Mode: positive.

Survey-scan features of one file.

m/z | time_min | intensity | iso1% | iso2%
651.645 | 16.05 | 1.6e1 | - | -
141.957 | 16.06 | 4.4e1 | - | -
406.334 | 16.06 | 3.8e1 | - | -
576.550 | 16.06 | 3.7e1 | - | -
688.670 | 16.06 | 1.9e1 | - | -
256.153 | 16.06 | 1.1e1 | - | -
510.504 | 16.07 | 2.5e1 | - | -
112.089 | 16.07 | 1.5e1 | - | -
146.984 | 16.07 | 4.1e1 | - | -
638.654 | 16.07 | 3.0e1 | - | -
537.523 | 16.07 | 2.0e1 | - | -
652.660 | 16.07 | 1.8e1 | - | -
383.309 | 16.07 | 1.7e1 | - | -
662.656 | 16.08 | 2.8e1 | - | -
110.021 | 16.08 | 2.6e1 | - | -
660.628 | 16.08 | 2.4e1 | - | -
553.556 | 16.08 | 2.2e1 | - | -
647.629 | 16.08 | 1.4e1 | - | -
533.481 | 16.08 | 1.1e1 | - | -
592.579 | 16.09 | 5.2e1 | 45 | -
223.988 | 16.09 | 3.4e1 | - | -
674.645 | 16.09 | 2.5e1 | - | -
182.188 | 16.09 | 1.9e1 | - | -
602.563 | 16.10 | 2.7e1 | - | -
663.474 | 16.10 | 1.3e1 | - | -
625.675 | 16.10 | 1.2e1 | - | -
229.139 | 16.10 | 1.2e1 | - | -
105.954 | 16.10 | 9.1e0 | - | -
182.965 | 16.11 | 5.8e1 | - | -
616.583 | 16.11 | 2.5e1 | - | -
581.590 | 16.11 | 2.4e1 | - | -
512.523 | 16.11 | 2.2e1 | - | -
600.554 | 16.11 | 1.9e1 | - | -
115.967 | 16.11 | 1.7e1 | - | -
670.632 | 16.11 | 1.7e1 | - | -
136.025 | 16.11 | 1.6e1 | - | -
511.502 | 16.11 | 1.3e1 | - | -
554.555 | 16.12 | 3.6e1 | - | -
614.575 | 16.12 | 2.8e1 | - | -
103.958 | 16.12 | 2.5e1 | - | -
